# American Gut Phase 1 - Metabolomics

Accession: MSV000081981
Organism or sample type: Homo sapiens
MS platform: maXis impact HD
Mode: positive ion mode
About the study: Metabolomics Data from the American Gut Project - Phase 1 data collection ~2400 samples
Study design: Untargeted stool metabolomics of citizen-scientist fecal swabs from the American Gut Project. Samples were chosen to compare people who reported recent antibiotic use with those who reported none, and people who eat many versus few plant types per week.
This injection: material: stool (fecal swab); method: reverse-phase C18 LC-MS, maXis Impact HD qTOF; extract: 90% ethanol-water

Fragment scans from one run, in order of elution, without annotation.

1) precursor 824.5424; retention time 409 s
[moz:255.2320; y:291 | moz:256.2361; y:279 | moz:257.2388; y:130 | moz:595.3297; y:244 | moz:820.5970; y:152 | moz:821.5904; y:150 | moz:824.5441; y:10000]

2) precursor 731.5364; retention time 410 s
[moz:89.0597; y:408 | moz:133.0853; y:613 | moz:177.1129; y:231 | moz:255.2325; y:10000 | moz:256.2350; y:2072 | moz:257.2383; y:171 | moz:299.2586; y:119 | moz:507.2806; y:174 | moz:713.5076; y:480 | moz:714.5112; y:145 | moz:731.5355; y:1906]

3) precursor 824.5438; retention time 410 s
[moz:133.0889; y:126 | moz:255.2325; y:276 | moz:256.2343; y:196 | moz:595.3316; y:240 | moz:820.5960; y:228 | moz:824.5428; y:10000]

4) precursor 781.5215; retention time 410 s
[moz:551.3015; y:140 | moz:779.5133; y:10000 | moz:781.5208; y:1109]

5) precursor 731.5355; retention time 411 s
[moz:89.0597; y:459 | moz:133.0858; y:569 | moz:177.1117; y:238 | moz:255.2322; y:10000 | moz:256.2354; y:1793 | moz:257.2394; y:185 | moz:299.2599; y:112 | moz:387.3073; y:105 | moz:507.2811; y:219 | moz:713.5063; y:1104 | moz:714.5094; y:457 | moz:715.5101; y:129 | moz:731.5352; y:2852]

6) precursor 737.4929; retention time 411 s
[moz:507.2777; y:101 | moz:735.4877; y:10000 | moz:737.4944; y:1031]

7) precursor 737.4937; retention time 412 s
[moz:507.2769; y:108 | moz:735.4868; y:10000 | moz:737.4919; y:1159]

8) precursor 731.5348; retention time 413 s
[moz:89.0598; y:491 | moz:133.0857; y:458 | moz:177.1116; y:179 | moz:255.2323; y:10000 | moz:256.2352; y:1755 | moz:257.2379; y:154 | moz:507.2787; y:217 | moz:713.4999; y:551 | moz:714.5167; y:152 | moz:731.5357; y:1503]

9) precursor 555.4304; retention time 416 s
[moz:89.0600; y:276 | moz:133.0852; y:239 | moz:177.1138; y:205 | moz:255.2319; y:10000 | moz:256.2348; y:1774 | moz:257.2381; y:147 | moz:331.1757; y:124 | moz:537.4021; y:1470 | moz:538.3996; y:593 | moz:539.4090; y:109 | moz:555.4280; y:610]

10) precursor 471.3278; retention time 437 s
[moz:123.1155; y:704 | moz:153.0070; y:477 | moz:203.1279; y:841 | moz:206.9171; y:523 | moz:212.9489; y:386 | moz:221.1409; y:409 | moz:235.9748; y:773 | moz:244.9474; y:500 | moz:264.0303; y:454 | moz:283.2691; y:659 | moz:338.9297; y:477 | moz:363.7935; y:409 | moz:410.1867; y:409 | moz:468.3599; y:409 | moz:469.3057; y:1227 | moz:469.3480; y:659 | moz:469.4020; y:523 | moz:471.3320; y:10000]

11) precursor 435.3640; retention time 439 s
[moz:83.0836; y:2036 | moz:87.0434; y:2036 | moz:98.9835; y:10000 | moz:111.1183; y:1916 | moz:123.1156; y:1557 | moz:133.0874; y:1796 | moz:135.0802; y:1497 | moz:157.1446; y:1378 | moz:223.1738; y:1437 | moz:239.1384; y:1378 | moz:279.7999; y:1676 | moz:291.2775; y:1976 | moz:315.2856; y:2215 | moz:319.3052; y:1557 | moz:375.2855; y:1557 | moz:377.2668; y:6046 | moz:433.2308; y:1437 | moz:433.2956; y:3772]

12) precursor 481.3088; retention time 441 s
[moz:89.0584; y:1235 | moz:133.0853; y:1002 | moz:155.0996; y:344 | moz:177.1116; y:740 | moz:188.1057; y:117 | moz:195.1263; y:151 | moz:239.2393; y:390 | moz:243.1521; y:114 | moz:265.1649; y:108 | moz:283.2634; y:5444 | moz:284.2654; y:1261 | moz:285.0129; y:140 | moz:285.2710; y:172 | moz:309.1934; y:221 | moz:470.3169; y:355 | moz:479.3309; y:903 | moz:479.3851; y:163 | moz:481.3069; y:10000]

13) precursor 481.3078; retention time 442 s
[moz:87.0429; y:153 | moz:89.0580; y:605 | moz:95.0864; y:91 | moz:117.0902; y:119 | moz:123.1139; y:87 | moz:124.0804; y:131 | moz:133.0854; y:811 | moz:177.1125; y:435 | moz:221.1339; y:319 | moz:239.2410; y:121 | moz:265.1692; y:99 | moz:283.2625; y:3816 | moz:284.2667; y:704 | moz:353.2083; y:101 | moz:377.2309; y:79 | moz:470.3213; y:145 | moz:479.3258; y:240 | moz:481.3064; y:10000]

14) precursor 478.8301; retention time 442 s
[moz:83.0847; y:372 | moz:89.0606; y:1126 | moz:109.1058; y:401 | moz:123.1187; y:344 | moz:133.0875; y:859 | moz:137.1319; y:372 | moz:149.1389; y:324 | moz:161.1261; y:353 | moz:162.8055; y:334 | moz:177.1117; y:964 | moz:199.1314; y:324 | moz:221.1344; y:496 | moz:283.2645; y:10000 | moz:284.2670; y:3159 | moz:307.7202; y:382 | moz:347.1672; y:353 | moz:409.9254; y:353 | moz:456.3123; y:382]

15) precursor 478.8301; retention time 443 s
[moz:85.0989; y:229 | moz:89.0596; y:1069 | moz:95.0816; y:548 | moz:133.0887; y:978 | moz:166.0843; y:311 | moz:188.1042; y:740 | moz:199.1244; y:1115 | moz:210.1070; y:411 | moz:222.1402; y:265 | moz:239.2311; y:512 | moz:240.2471; y:302 | moz:283.2629; y:10000 | moz:284.2682; y:1161 | moz:285.2760; y:393 | moz:405.1626; y:311 | moz:470.2938; y:421 | moz:473.8891; y:256 | moz:476.2880; y:320]

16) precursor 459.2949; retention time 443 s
[moz:85.1005; y:280 | moz:87.0387; y:178 | moz:89.0612; y:861 | moz:97.1003; y:148 | moz:124.0814; y:220 | moz:133.0851; y:1022 | moz:155.1178; y:157 | moz:177.1152; y:390 | moz:178.1145; y:216 | moz:221.1371; y:327 | moz:239.2365; y:216 | moz:283.2630; y:5854 | moz:284.2678; y:1043 | moz:285.2674; y:174 | moz:456.7928; y:242 | moz:457.2936; y:182 | moz:457.3464; y:462 | moz:459.2952; y:10000]

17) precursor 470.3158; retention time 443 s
[moz:107.0743; y:469 | moz:109.1002; y:485 | moz:123.1158; y:485 | moz:133.0797; y:610 | moz:139.1449; y:579 | moz:146.0619; y:657 | moz:212.2384; y:595 | moz:239.2338; y:1893 | moz:272.1786; y:501 | moz:279.1888; y:548 | moz:283.2639; y:10000 | moz:284.2613; y:2394 | moz:285.0399; y:501 | moz:285.2684; y:814 | moz:287.2679; y:876 | moz:299.7740; y:516 | moz:453.2776; y:469 | moz:470.3161; y:767]

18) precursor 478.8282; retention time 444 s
[moz:115.9927; y:432 | moz:155.0985; y:699 | moz:166.0898; y:406 | moz:177.0972; y:610 | moz:177.1138; y:432 | moz:188.1018; y:419 | moz:195.0946; y:661 | moz:221.1397; y:623 | moz:232.1294; y:381 | moz:236.1487; y:406 | moz:239.2401; y:686 | moz:255.2303; y:889 | moz:265.1606; y:597 | moz:283.2631; y:10000 | moz:284.2640; y:1525 | moz:460.2609; y:356 | moz:470.8294; y:978 | moz:471.3306; y:394]

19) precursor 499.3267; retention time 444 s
[moz:83.0842; y:427 | moz:86.1042; y:441 | moz:96.0895; y:427 | moz:99.1140; y:494 | moz:163.1470; y:494 | moz:173.0741; y:521 | moz:188.1039; y:441 | moz:210.1221; y:587 | moz:221.1354; y:414 | moz:283.2604; y:2830 | moz:284.2689; y:1428 | moz:319.2925; y:414 | moz:363.2182; y:481 | moz:373.2445; y:400 | moz:492.3272; y:574 | moz:497.3386; y:775 | moz:497.5483; y:441 | moz:499.3234; y:10000]

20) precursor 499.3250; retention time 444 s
[moz:166.0870; y:301 | moz:171.1355; y:368 | moz:199.1631; y:310 | moz:232.1259; y:711 | moz:239.2312; y:536 | moz:261.2687; y:335 | moz:283.2221; y:477 | moz:283.2636; y:2771 | moz:305.9279; y:293 | moz:307.2173; y:544 | moz:332.0886; y:310 | moz:472.4337; y:293 | moz:474.2605; y:285 | moz:493.3327; y:293 | moz:496.3171; y:335 | moz:496.8124; y:460 | moz:497.3338; y:778 | moz:499.3257; y:10000]

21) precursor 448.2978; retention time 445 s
[moz:81.0682; y:1101 | moz:99.1149; y:1012 | moz:109.0971; y:744 | moz:171.1301; y:685 | moz:183.1715; y:923 | moz:215.1074; y:744 | moz:220.1423; y:1012 | moz:239.1457; y:625 | moz:240.2367; y:744 | moz:254.9281; y:1310 | moz:255.2372; y:1428 | moz:281.0338; y:893 | moz:283.2631; y:10000 | moz:284.2197; y:625 | moz:284.2770; y:625 | moz:325.0997; y:952 | moz:427.2634; y:863 | moz:445.2380; y:714]

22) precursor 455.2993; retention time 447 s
[moz:125.0962; y:871 | moz:127.1100; y:710 | moz:133.1070; y:1032 | moz:139.1359; y:968 | moz:143.1056; y:806 | moz:164.1495; y:839 | moz:191.1456; y:710 | moz:197.1355; y:710 | moz:248.2432; y:710 | moz:277.9553; y:936 | moz:283.2617; y:710 | moz:289.0477; y:936 | moz:303.3088; y:677 | moz:326.7862; y:710 | moz:332.8324; y:806 | moz:333.2834; y:677 | moz:414.2174; y:677 | moz:455.2982; y:10000]

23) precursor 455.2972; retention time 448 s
[moz:98.9844; y:9411 | moz:130.0683; y:6470 | moz:171.1402; y:8530 | moz:199.1630; y:10000 | moz:228.2268; y:9411 | moz:251.1053; y:5295 | moz:288.0510; y:5589 | moz:310.3194; y:9119 | moz:325.1777; y:6470 | moz:350.1555; y:5295 | moz:373.2809; y:4705 | moz:375.1994; y:5589 | moz:381.9812; y:7351 | moz:387.2073; y:6179 | moz:444.7812; y:8238 | moz:453.2393; y:8530]

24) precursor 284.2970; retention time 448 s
[moz:81.0714; y:7867 | moz:97.0644; y:4135 | moz:153.1288; y:2267 | moz:172.1699; y:3734 | moz:190.8763; y:3602 | moz:242.3038; y:5202 | moz:266.2592; y:2800 | moz:281.8224; y:2668 | moz:282.0542; y:2134 | moz:282.2838; y:2534 | moz:284.2961; y:10000]

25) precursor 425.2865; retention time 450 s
[moz:86.0949; y:383 | moz:89.0565; y:429 | moz:93.0688; y:597 | moz:111.1138; y:812 | moz:117.0943; y:674 | moz:200.1761; y:689 | moz:251.2460; y:505 | moz:255.2288; y:490 | moz:309.2782; y:444 | moz:322.3003; y:429 | moz:336.0449; y:567 | moz:341.8981; y:276 | moz:385.2999; y:475 | moz:423.4641; y:490 | moz:425.2887; y:10000]

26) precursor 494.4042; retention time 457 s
[moz:83.0879; y:145 | moz:117.0896; y:435 | moz:133.0828; y:267 | moz:137.1320; y:169 | moz:195.1138; y:173 | moz:221.1365; y:183 | moz:239.1567; y:272 | moz:283.1174; y:253 | moz:283.2619; y:10000 | moz:284.2661; y:2075 | moz:293.1759; y:155 | moz:309.1740; y:150 | moz:477.1118; y:159 | moz:477.2744; y:192 | moz:477.3810; y:1138 | moz:478.3763; y:365 | moz:479.3967; y:239 | moz:494.4062; y:365]

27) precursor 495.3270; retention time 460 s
[moz:89.0636; y:936 | moz:98.9827; y:974 | moz:99.0790; y:2510 | moz:115.0716; y:974 | moz:117.0942; y:2023 | moz:121.0101; y:1011 | moz:128.1173; y:1086 | moz:153.1584; y:936 | moz:255.2276; y:1498 | moz:283.2611; y:9287 | moz:309.2588; y:1124 | moz:316.3138; y:936 | moz:339.2085; y:1086 | moz:435.3548; y:1273 | moz:436.2951; y:1573 | moz:457.3553; y:974 | moz:477.3792; y:2472 | moz:495.3309; y:10000]

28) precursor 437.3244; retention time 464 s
[moz:97.0999; y:712 | moz:98.9842; y:7524 | moz:99.1174; y:225 | moz:109.1018; y:207 | moz:145.0852; y:225 | moz:195.1719; y:225 | moz:200.1657; y:270 | moz:244.1085; y:270 | moz:267.1667; y:396 | moz:268.1672; y:216 | moz:283.2776; y:252 | moz:305.1126; y:198 | moz:319.2971; y:216 | moz:377.2764; y:189 | moz:380.8488; y:216 | moz:395.2368; y:207 | moz:423.6737; y:351 | moz:437.3262; y:10000]

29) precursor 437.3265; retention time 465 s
[moz:98.9831; y:7480 | moz:151.0719; y:232 | moz:184.8866; y:270 | moz:203.1273; y:241 | moz:231.0195; y:309 | moz:231.1189; y:270 | moz:239.0050; y:251 | moz:261.2560; y:174 | moz:265.0599; y:174 | moz:320.2196; y:212 | moz:379.3045; y:270 | moz:394.2133; y:193 | moz:435.2299; y:241 | moz:435.2743; y:222 | moz:437.3244; y:10000]

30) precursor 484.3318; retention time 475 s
[moz:83.0878; y:356 | moz:95.0849; y:490 | moz:96.0884; y:345 | moz:97.0987; y:412 | moz:115.0773; y:367 | moz:133.0831; y:879 | moz:137.1351; y:412 | moz:144.0774; y:879 | moz:145.1018; y:378 | moz:171.1427; y:412 | moz:227.2050; y:801 | moz:267.2653; y:1079 | moz:282.2688; y:334 | moz:311.2940; y:10000 | moz:312.2944; y:2302 | moz:323.2549; y:334 | moz:481.2888; y:345 | moz:481.3502; y:768]

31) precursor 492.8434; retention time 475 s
[moz:83.0824; y:720 | moz:87.0435; y:408 | moz:89.0612; y:2206 | moz:109.0999; y:360 | moz:123.1138; y:480 | moz:124.0806; y:396 | moz:133.0843; y:1823 | moz:155.1087; y:743 | moz:177.1104; y:1534 | moz:178.1030; y:372 | moz:199.1291; y:1139 | moz:224.1398; y:432 | moz:261.1273; y:420 | moz:297.2910; y:348 | moz:311.2941; y:10000 | moz:312.2994; y:2529 | moz:343.2500; y:396 | moz:437.2594; y:396]

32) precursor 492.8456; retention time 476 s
[moz:87.0426; y:397 | moz:89.0585; y:1338 | moz:95.0820; y:340 | moz:123.1167; y:363 | moz:133.0867; y:2800 | moz:168.1067; y:510 | moz:171.1361; y:374 | moz:177.1054; y:420 | moz:199.1255; y:669 | moz:221.1439; y:510 | moz:243.1636; y:476 | moz:254.1467; y:374 | moz:267.2604; y:340 | moz:293.2079; y:555 | moz:311.2946; y:10000 | moz:312.0955; y:363 | moz:312.3019; y:635 | moz:481.2682; y:431]

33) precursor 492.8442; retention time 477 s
[moz:89.0580; y:777 | moz:102.0673; y:737 | moz:109.1026; y:1573 | moz:112.1171; y:618 | moz:133.0849; y:3525 | moz:155.1030; y:598 | moz:167.9647; y:657 | moz:177.1107; y:1415 | moz:183.1758; y:618 | moz:283.2651; y:1016 | moz:297.0334; y:717 | moz:311.1689; y:777 | moz:311.2945; y:10000 | moz:312.3014; y:2450 | moz:371.2378; y:956 | moz:427.7263; y:657 | moz:441.7926; y:1096 | moz:492.8372; y:1534]

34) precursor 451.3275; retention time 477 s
[moz:85.1041; y:520 | moz:87.0438; y:733 | moz:89.0577; y:2612 | moz:95.0843; y:533 | moz:98.9835; y:974 | moz:113.0608; y:533 | moz:117.0928; y:533 | moz:123.1142; y:533 | moz:133.0881; y:2454 | moz:134.0889; y:746 | moz:144.0773; y:480 | moz:146.0983; y:533 | moz:177.1082; y:667 | moz:221.1349; y:773 | moz:311.2932; y:10000 | moz:312.3018; y:2147 | moz:313.3074; y:627 | moz:449.2138; y:493]

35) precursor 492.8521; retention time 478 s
[moz:89.0584; y:923 | moz:129.0872; y:800 | moz:133.0854; y:1846 | moz:259.0515; y:615 | moz:265.1604; y:892 | moz:283.1837; y:646 | moz:297.2836; y:677 | moz:311.2435; y:707 | moz:311.2929; y:10000 | moz:312.2976; y:1600 | moz:351.2037; y:800 | moz:370.2393; y:677 | moz:431.7655; y:831 | moz:449.3208; y:677 | moz:490.2329; y:954 | moz:490.3466; y:707 | moz:490.4384; y:677 | moz:492.8558; y:1077]

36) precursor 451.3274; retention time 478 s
[moz:89.0609; y:7026 | moz:98.9849; y:1594 | moz:111.1090; y:668 | moz:133.0877; y:2629 | moz:135.0906; y:711 | moz:155.1055; y:2803 | moz:177.1137; y:1573 | moz:179.1763; y:711 | moz:183.1739; y:2112 | moz:223.0115; y:603 | moz:227.1963; y:517 | moz:267.1769; y:776 | moz:310.1950; y:517 | moz:311.2403; y:646 | moz:311.2952; y:10000 | moz:312.2991; y:1444 | moz:397.2380; y:517 | moz:421.9828; y:646]

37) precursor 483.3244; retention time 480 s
[moz:81.0294; y:684 | moz:87.0435; y:524 | moz:157.1186; y:524 | moz:171.1359; y:410 | moz:175.1495; y:843 | moz:288.1286; y:501 | moz:311.2973; y:1663 | moz:314.3150; y:524 | moz:317.1519; y:478 | moz:350.2787; y:843 | moz:376.4119; y:547 | moz:388.2805; y:820 | moz:415.7379; y:410 | moz:439.7652; y:592 | moz:467.4132; y:410 | moz:481.2616; y:638 | moz:481.3471; y:1321 | moz:483.3286; y:10000]

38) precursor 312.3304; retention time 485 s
[moz:85.1026; y:5254 | moz:87.0456; y:4915 | moz:88.0744; y:4067 | moz:95.0834; y:5424 | moz:123.1175; y:3897 | moz:124.1171; y:4237 | moz:132.1025; y:5085 | moz:142.9639; y:3558 | moz:147.0784; y:4406 | moz:165.1270; y:4067 | moz:183.8806; y:3389 | moz:240.1587; y:6268 | moz:271.2801; y:10000 | moz:275.2667; y:5590 | moz:293.1724; y:3049 | moz:295.0763; y:6099 | moz:297.1310; y:3728 | moz:310.3217; y:5085]

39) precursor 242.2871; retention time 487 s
[moz:85.1001; y:1344 | moz:113.1316; y:462 | moz:151.1519; y:376 | moz:209.0138; y:318 | moz:242.2858; y:10000]

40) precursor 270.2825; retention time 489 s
[moz:89.0594; y:4892 | moz:97.0996; y:6806 | moz:101.0949; y:7233 | moz:122.0193; y:6168 | moz:244.0346; y:6806 | moz:252.2582; y:6384 | moz:253.9408; y:10000]

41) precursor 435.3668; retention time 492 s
[moz:98.9837; y:10000 | moz:125.1307; y:483 | moz:143.1347; y:483 | moz:155.0698; y:337 | moz:165.9853; y:293 | moz:176.9823; y:264 | moz:179.0077; y:366 | moz:179.9999; y:922 | moz:181.9809; y:293 | moz:216.9853; y:556 | moz:221.1357; y:351 | moz:267.1689; y:790 | moz:272.7463; y:746 | moz:310.3454; y:264 | moz:311.2948; y:4377 | moz:312.2949; y:1493 | moz:350.2074; y:337 | moz:418.3560; y:542]

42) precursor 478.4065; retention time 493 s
[moz:98.9858; y:1011 | moz:118.0875; y:386 | moz:133.0836; y:386 | moz:140.9594; y:412 | moz:181.0863; y:346 | moz:237.1717; y:279 | moz:264.0778; y:306 | moz:311.2258; y:359 | moz:311.2962; y:10000 | moz:312.3080; y:2220 | moz:417.3564; y:625 | moz:419.2419; y:372 | moz:419.3662; y:492 | moz:421.2401; y:359 | moz:435.3589; y:346 | moz:443.7920; y:332 | moz:462.3780; y:306 | moz:476.2939; y:319]

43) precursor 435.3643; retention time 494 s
[moz:80.9755; y:284 | moz:81.0721; y:198 | moz:98.9834; y:10000 | moz:133.0825; y:284 | moz:179.0017; y:655 | moz:182.0417; y:250 | moz:198.0136; y:224 | moz:198.9963; y:362 | moz:239.1310; y:172 | moz:267.1687; y:1094 | moz:283.0812; y:181 | moz:311.2965; y:1947 | moz:313.3040; y:190 | moz:375.3373; y:190 | moz:405.3531; y:293 | moz:433.0675; y:250 | moz:433.2868; y:637 | moz:435.3621; y:482]

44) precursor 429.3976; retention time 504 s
[moz:81.0755; y:504 | moz:109.1011; y:10000 | moz:110.1025; y:403 | moz:127.1148; y:1361 | moz:145.1219; y:555 | moz:180.9778; y:538 | moz:184.8828; y:403 | moz:189.0864; y:454 | moz:197.0201; y:605 | moz:205.1107; y:454 | moz:267.2746; y:908 | moz:268.2680; y:454 | moz:281.1059; y:454 | moz:325.2480; y:471 | moz:338.2354; y:588 | moz:393.3718; y:2202 | moz:411.3708; y:420 | moz:427.3099; y:2437]

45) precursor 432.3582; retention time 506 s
[moz:80.9771; y:667 | moz:85.0997; y:815 | moz:98.9830; y:10000 | moz:109.1005; y:1482 | moz:116.9948; y:1704 | moz:164.9851; y:518 | moz:166.9859; y:617 | moz:180.9803; y:1260 | moz:198.9885; y:494 | moz:200.9892; y:716 | moz:210.9927; y:444 | moz:213.0060; y:568 | moz:214.9859; y:568 | moz:216.9763; y:494 | moz:267.0840; y:839 | moz:268.1720; y:494 | moz:283.0954; y:568 | moz:312.2970; y:593]

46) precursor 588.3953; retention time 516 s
[moz:117.0763; y:1074 | moz:145.0996; y:1074 | moz:184.2078; y:973 | moz:204.1575; y:1074 | moz:227.2029; y:10000 | moz:228.2054; y:3154 | moz:232.1862; y:973 | moz:273.2202; y:1006 | moz:310.3098; y:1276 | moz:385.2026; y:906 | moz:404.2388; y:1074 | moz:417.2943; y:939 | moz:578.4358; y:939 | moz:585.4298; y:3020 | moz:585.9216; y:1141 | moz:586.0369; y:839 | moz:586.4073; y:1309 | moz:588.3918; y:8726]

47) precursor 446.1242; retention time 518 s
[moz:95.0865; y:2362 | moz:111.0823; y:5835 | moz:162.9656; y:2778 | moz:167.0576; y:4724 | moz:183.1020; y:4586 | moz:222.9634; y:4862 | moz:223.0658; y:2778 | moz:230.1930; y:2778 | moz:275.2282; y:3889 | moz:280.2310; y:3613 | moz:324.9885; y:2500 | moz:359.0361; y:10000 | moz:375.3413; y:3333 | moz:420.0978; y:3471 | moz:429.0938; y:7360 | moz:430.0837; y:5141 | moz:443.3040; y:3333 | moz:443.3323; y:5835]

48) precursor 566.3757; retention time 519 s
[moz:87.0412; y:1070 | moz:99.0793; y:886 | moz:125.0973; y:948 | moz:131.0673; y:856 | moz:154.0857; y:1100 | moz:199.1714; y:1803 | moz:227.1971; y:3484 | moz:229.1407; y:918 | moz:280.2612; y:1070 | moz:281.2897; y:856 | moz:282.2765; y:2721 | moz:283.2783; y:2721 | moz:310.3134; y:3516 | moz:327.3371; y:1039 | moz:347.2815; y:1009 | moz:524.6210; y:1131 | moz:547.5106; y:1284 | moz:566.3748; y:10000]

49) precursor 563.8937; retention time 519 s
[moz:75.0460; y:1074 | moz:102.0602; y:951 | moz:109.0960; y:889 | moz:139.0751; y:859 | moz:171.1364; y:1320 | moz:197.1310; y:1227 | moz:227.1996; y:10000 | moz:281.2983; y:1227 | moz:282.2791; y:3621 | moz:283.2784; y:2147 | moz:299.3072; y:1595 | moz:310.3103; y:3220 | moz:311.3130; y:1993 | moz:445.4117; y:920 | moz:560.3772; y:951 | moz:561.3311; y:6562 | moz:562.3309; y:3130 | moz:563.8943; y:1656]

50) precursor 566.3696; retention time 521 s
[moz:96.0874; y:955 | moz:101.0876; y:860 | moz:117.0925; y:1815 | moz:131.0668; y:955 | moz:150.0703; y:1338 | moz:195.1532; y:1560 | moz:227.2005; y:1975 | moz:228.2099; y:955 | moz:255.2350; y:2229 | moz:282.2825; y:5190 | moz:283.2614; y:1625 | moz:298.2709; y:1146 | moz:309.3287; y:1179 | moz:310.3129; y:4683 | moz:312.2982; y:1274 | moz:563.3701; y:955 | moz:563.8917; y:1083 | moz:566.3780; y:10000]

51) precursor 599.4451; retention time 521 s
[moz:81.0329; y:927 | moz:87.0447; y:918 | moz:115.1112; y:557 | moz:133.0844; y:557 | moz:160.1504; y:385 | moz:167.0910; y:344 | moz:173.1516; y:623 | moz:175.1353; y:516 | moz:185.1355; y:426 | moz:214.1533; y:451 | moz:227.2008; y:303 | moz:233.1716; y:451 | moz:244.1675; y:320 | moz:252.2022; y:336 | moz:444.3076; y:320 | moz:596.8757; y:320 | moz:597.4320; y:5664 | moz:599.4515; y:10000]

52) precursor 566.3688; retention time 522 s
[moz:85.1028; y:850 | moz:124.0860; y:997 | moz:157.1255; y:1378 | moz:171.1156; y:997 | moz:203.1061; y:939 | moz:227.2027; y:1759 | moz:247.2421; y:1407 | moz:265.2514; y:1583 | moz:271.2466; y:850 | moz:282.2807; y:4897 | moz:283.2655; y:2170 | moz:284.2687; y:968 | moz:310.3110; y:5894 | moz:311.2886; y:968 | moz:397.2998; y:1085 | moz:500.4514; y:1349 | moz:564.3774; y:880 | moz:566.3728; y:10000]

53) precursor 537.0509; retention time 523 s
[moz:87.0433; y:1622 | moz:115.0701; y:927 | moz:117.0933; y:2947 | moz:146.1071; y:1159 | moz:186.1255; y:1688 | moz:204.1560; y:1423 | moz:221.1543; y:960 | moz:224.0617; y:960 | moz:228.2051; y:994 | moz:233.1719; y:2450 | moz:281.2971; y:2020 | moz:282.2751; y:10000 | moz:299.3103; y:3113 | moz:331.0830; y:1027 | moz:363.1721; y:1093 | moz:475.2921; y:1490 | moz:480.2390; y:1126 | moz:520.5841; y:1192]

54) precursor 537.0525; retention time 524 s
[moz:87.0464; y:3376 | moz:103.0736; y:1019 | moz:117.0922; y:1019 | moz:131.0884; y:1274 | moz:175.1316; y:2834 | moz:186.1238; y:2039 | moz:209.0119; y:1465 | moz:213.1065; y:1083 | moz:225.0405; y:1592 | moz:233.1651; y:1146 | moz:234.1881; y:1115 | moz:281.2948; y:1051 | moz:282.2807; y:10000 | moz:283.2645; y:2357 | moz:291.2229; y:2357 | moz:355.0681; y:1560 | moz:358.7807; y:1274 | moz:360.7607; y:1115]

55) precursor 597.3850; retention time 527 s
[moz:81.0276; y:4239 | moz:99.0806; y:5109 | moz:111.1179; y:3587 | moz:116.9709; y:3044 | moz:133.0893; y:2935 | moz:214.1540; y:3805 | moz:227.1948; y:5761 | moz:279.2265; y:3370 | moz:280.2710; y:3696 | moz:299.0537; y:3915 | moz:301.2194; y:3370 | moz:310.3106; y:10000 | moz:311.3212; y:5761 | moz:312.3156; y:5328 | moz:355.2065; y:3370 | moz:372.2829; y:3044 | moz:594.4879; y:2935 | moz:595.3776; y:5870]

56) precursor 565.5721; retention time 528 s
[moz:87.0432; y:1202 | moz:117.0940; y:1393 | moz:118.0938; y:1140 | moz:215.1492; y:1930 | moz:247.2502; y:1709 | moz:265.2543; y:2184 | moz:282.2778; y:7090 | moz:283.2751; y:3291 | moz:299.3078; y:1266 | moz:309.3263; y:2817 | moz:310.3104; y:10000 | moz:311.3124; y:1329 | moz:327.3335; y:1298 | moz:335.2951; y:1234 | moz:562.3204; y:2247 | moz:562.3842; y:1868 | moz:563.5853; y:1234 | moz:565.5681; y:5000]

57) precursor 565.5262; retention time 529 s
[moz:99.0825; y:1014 | moz:109.1019; y:928 | moz:139.1165; y:1072 | moz:243.1488; y:1044 | moz:264.2016; y:1014 | moz:265.2488; y:2000 | moz:282.2779; y:10000 | moz:283.2548; y:2000 | moz:283.2812; y:1826 | moz:294.1748; y:956 | moz:310.3096; y:4521 | moz:311.3081; y:1624 | moz:327.3377; y:1333 | moz:399.0334; y:928 | moz:547.5252; y:1362 | moz:562.3333; y:1652 | moz:563.3090; y:1797 | moz:563.3710; y:1508]

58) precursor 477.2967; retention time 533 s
[moz:87.0432; y:987 | moz:98.9845; y:10000 | moz:101.0586; y:855 | moz:133.1042; y:1283 | moz:176.1383; y:1644 | moz:253.0384; y:2172 | moz:267.1696; y:3389 | moz:283.2653; y:954 | moz:333.2525; y:822 | moz:365.1642; y:757 | moz:421.2218; y:1053 | moz:432.3432; y:789 | moz:435.2499; y:954 | moz:435.3562; y:1875 | moz:461.2685; y:789 | moz:474.3124; y:1809 | moz:474.3474; y:1710 | moz:477.2924; y:1611]

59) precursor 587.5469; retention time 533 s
[moz:87.0429; y:889 | moz:146.9161; y:722 | moz:147.1128; y:778 | moz:233.1810; y:750 | moz:244.9247; y:889 | moz:311.3020; y:806 | moz:330.7854; y:722 | moz:376.9818; y:667 | moz:393.9828; y:722 | moz:399.2578; y:667 | moz:433.9864; y:778 | moz:537.5453; y:695 | moz:548.4881; y:722 | moz:558.0169; y:1528 | moz:558.3790; y:695 | moz:583.3751; y:667 | moz:585.8696; y:750 | moz:587.5554; y:10000]

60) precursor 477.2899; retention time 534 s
[moz:86.0596; y:687 | moz:98.9844; y:10000 | moz:223.1316; y:444 | moz:251.0465; y:444 | moz:253.0404; y:485 | moz:267.1701; y:1616 | moz:307.1225; y:525 | moz:309.1043; y:1091 | moz:358.0248; y:485 | moz:363.1822; y:646 | moz:365.1648; y:1313 | moz:419.2257; y:465 | moz:421.2395; y:1192 | moz:422.2403; y:525 | moz:435.3619; y:2485 | moz:436.3560; y:687 | moz:465.3554; y:646 | moz:475.3026; y:970]
